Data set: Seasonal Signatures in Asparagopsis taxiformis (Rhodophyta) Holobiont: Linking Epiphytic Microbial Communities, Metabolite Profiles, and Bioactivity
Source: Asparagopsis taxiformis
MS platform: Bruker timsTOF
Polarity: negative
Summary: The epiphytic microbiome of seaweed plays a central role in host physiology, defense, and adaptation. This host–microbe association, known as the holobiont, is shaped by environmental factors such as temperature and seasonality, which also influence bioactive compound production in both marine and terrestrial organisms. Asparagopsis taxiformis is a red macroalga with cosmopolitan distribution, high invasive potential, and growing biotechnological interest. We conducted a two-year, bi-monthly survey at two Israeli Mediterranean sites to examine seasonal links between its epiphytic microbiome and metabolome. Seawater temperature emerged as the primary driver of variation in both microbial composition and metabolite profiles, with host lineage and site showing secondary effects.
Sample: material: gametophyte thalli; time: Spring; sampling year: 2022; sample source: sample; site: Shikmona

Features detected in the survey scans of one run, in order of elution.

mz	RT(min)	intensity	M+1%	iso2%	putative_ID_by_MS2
840.477	11.19	6.5e3	49	43
864.522	11.19	5.7e3	54	-
364.323	11.19	5.0e3	-	-
804.500	11.19	4.9e3	56	-
237.099	11.19	2.8e3	-	-
727.592	11.19	2.7e3	-	-
850.506	11.24	6.0e3	45	-
605.479	11.27	1.6e5	41	10
581.434	11.27	3.3e4	38	36
282.281	11.27	3.3e4	18	-
379.358	11.27	5.0e3	-	-
545.458	11.27	4.8e3	40	-
591.463	11.29	2.3e5	41	9
686.309	11.29	2.2e5	31	6
700.324	11.29	1.1e5	31	6
676.279	11.29	1.9e4	32	35
516.288	11.29	9.3e3	-	-
672.274	11.29	7.3e3	35	-
640.303	11.29	6.2e3	30	-
476.275	11.29	4.6e3	-	-
496.282	11.29	3.9e3	-	-
221.155	11.32	1.0e4	16	-
236.916	11.54	1.2e4	-	-
238.912	11.54	1.0e4	-	-
196.902	11.54	6.5e3	-	-
318.885	11.64	5.9e3	21	78
176.949	11.64	3.1e3	-	-
174.887	11.66	6.3e3	-	-
100.968	11.66	4.8e3	-	-
256.847	11.66	4.1e3	-	-
202.891	11.66	2.8e3	-	-
300.875	11.66	2.7e3	-	-
118.925	11.69	4.8e4	-	-
122.970	11.69	4.5e4	-	-
200.893	11.69	3.7e4	-	-
178.945	11.69	9.4e3	-	-
201.893	11.69	6.6e3	-	-
119.924	11.69	5.4e3	-	-
511.182	11.69	4.8e3	39	-
240.908	11.69	4.3e3	-	-
420.971	11.69	3.1e3	-	-
382.843	11.69	2.9e3	-	-
298.879	11.69	2.7e3	-	-
216.854	11.71	1.2e4	-	-
180.941	11.71	7.6e3	-	-
360.839	11.71	6.0e3	29	-
384.838	11.71	3.7e3	-	-
276.875	11.73	5.4e4	-	-
278.871	11.73	1.4e4	-	-
137.892	11.73	4.7e3	-	-
134.895	11.75	1.2e5	-	-
136.892	11.75	4.0e4	-	-
135.895	11.75	1.4e4	-	-
277.875	11.75	1.1e4	-	-
132.900	11.75	6.4e3	-	-
416.814	11.75	4.7e3	28	90
436.821	11.75	3.1e3	-	-
217.854	11.75	3.1e3	-	-
226.830	11.79	1.4e4	-	-
356.848	11.79	2.9e3	-	-
198.897	11.83	1.0e4	-	-
354.853	11.86	3.9e3	-	-
588.500	11.86	3.2e3	48	-
196.869	11.86	3.2e3	-	-
274.880	11.88	5.0e3	-	-
352.861	11.94	5.6e3	-	-
246.898	11.94	4.4e3	-	-
286.891	11.97	3.7e3	-	-
234.872	12.03	3.6e3	-	-
239.871	12.03	2.9e3	-	-
392.855	12.03	2.9e3	-	-
240.871	12.05	4.9e3	-	-
238.870	12.05	3.7e3	-	-
242.873	12.05	2.7e3	-	-
237.871	12.07	3.8e3	-	-
138.911	12.09	5.7e3	-	-
162.893	12.09	3.1e3	-	-
456.804	12.12	4.7e3	-	-
244.875	12.14	9.0e3	-	-
178.903	12.18	5.4e3	-	-
376.907	12.18	2.7e3	-	-
195.906	12.20	8.7e3	-	-
400.868	12.21	2.1e4	-	-
350.840	12.21	4.5e3	-	-
546.826	12.21	3.8e3	-	-
456.834	12.21	2.7e3	-	-
188.940	12.23	2.3e4	-	-
334.897	12.23	2.2e4	-	-
294.904	12.23	1.5e4	-	-
312.915	12.23	1.0e4	-	-
506.833	12.23	7.8e3	-	-
176.895	12.23	5.6e3	-	-
140.978	12.23	3.9e3	-	-
347.887	12.23	3.2e3	-	-
416.842	12.23	3.1e3	-	-
440.861	12.25	1.1e4	-	-
612.797	12.25	5.5e3	-	-
192.912	12.25	3.2e3	-	-
194.906	12.27	5.1e4	-	-
206.950	12.27	1.2e4	-	-
144.976	12.27	5.3e3	-	-
367.883	12.27	3.0e3	-	-
390.832	12.30	4.7e3	-	-
162.960	12.32	3.3e3	-	-
272.884	12.33	6.6e3	-	-
228.932	12.37	1.6e4	-	-
100.986	12.37	6.3e3	-	-
284.868	12.37	5.0e3	-	-
350.870	12.37	3.4e3	-	-
217.003	13.28	2.7e3	-	-
141.017	13.31	4.3e3	-	-
328.880	13.50	3.3e3	-	-
222.915	13.63	3.3e3	-	-
144.965	13.67	3.9e3	-	-
301.053	13.71	4.6e3	-	-
299.045	13.71	3.9e3	-	-
204.913	13.71	2.9e3	-	-
239.078	13.73	3.8e4	16	7
261.060	13.73	9.2e3	-	-
221.067	13.73	5.8e3	-	-
339.003	13.73	4.8e3	34	-
293.176	13.75	4.6e4	17	-	C17H25O4-
236.105	13.75	1.5e4	-	-
221.154	13.75	8.4e3	-	-
220.147	13.75	5.1e3	-	-
315.158	13.75	4.2e3	-	-
140.978	13.83	3.6e3	-	-
284.868	13.83	3.5e3	-	-
178.903	13.84	7.0e3	-	-
244.875	13.86	8.0e3	-	-
350.839	13.86	2.7e3	-	-
390.832	13.90	2.8e3	-	-
122.968	13.91	6.6e3	-	-
235.122	13.93	8.9e3	-	-
221.155	13.93	7.4e3	-	-
277.184	13.93	4.9e3	-	-
292.193	13.95	3.6e3	-	-
291.200	13.99	3.3e3	-	-
156.921	14.00	4.7e3	-	-
339.200	14.16	5.6e3	-	-
473.282	14.22	3.1e3	-	-
256.847	14.24	3.4e3	-	-
216.854	14.26	3.1e3	-	-
136.892	14.31	5.8e3	-	-
199.170	14.31	3.6e3	-	-
365.164	14.35	1.0e4	29	16
588.500	14.35	6.0e3	-	-
330.291	14.35	4.1e3	-	-
419.151	14.35	3.0e3	-	-
307.196	14.37	2.9e3	-	-
429.247	14.37	2.8e3	-	-
702.596	14.38	5.0e3	42	-
409.265	14.38	3.6e3	-	-
329.288	14.40	1.5e4	-	-
467.287	14.40	6.2e3	-	-
100.934	14.40	3.8e3	-	-
718.315	14.42	3.5e3	35	-
407.265	14.43	2.8e4	29	-
305.198	14.43	2.8e4	24	-
641.573	14.43	6.1e3	54	22
284.260	14.43	2.9e3	-	-
473.385	14.45	1.4e4	36	14
701.594	14.45	9.0e3	-	-
624.477	14.45	4.8e3	-	-
509.362	14.47	8.3e3	41	-
687.578	14.47	3.8e3	-	-
533.406	14.49	7.6e3	-	-
375.293	14.49	2.8e3	-	-
389.309	14.50	1.7e4	28	-
443.242	14.50	1.2e4	35	54
679.548	14.50	5.4e3	45	-
174.887	14.50	4.3e3	-	-
519.391	14.50	3.8e3	-	-
467.231	14.52	2.6e3	-	-
534.409	14.54	3.3e3	38	-
533.352	14.54	3.0e3	-	-
691.287	14.54	2.7e3	-	-
134.895	14.55	1.6e4	-	-
677.550	14.55	1.0e4	52	-
511.359	14.55	4.0e3	35	-
690.283	14.59	9.2e3	-	-
276.875	14.61	3.5e3	-	-
172.958	14.61	3.3e3	-	-
239.202	14.62	3.0e3	-	-
205.160	14.64	4.2e4	15	-
700.324	14.64	3.8e3	-	-
227.202	14.73	2.3e4	17	-
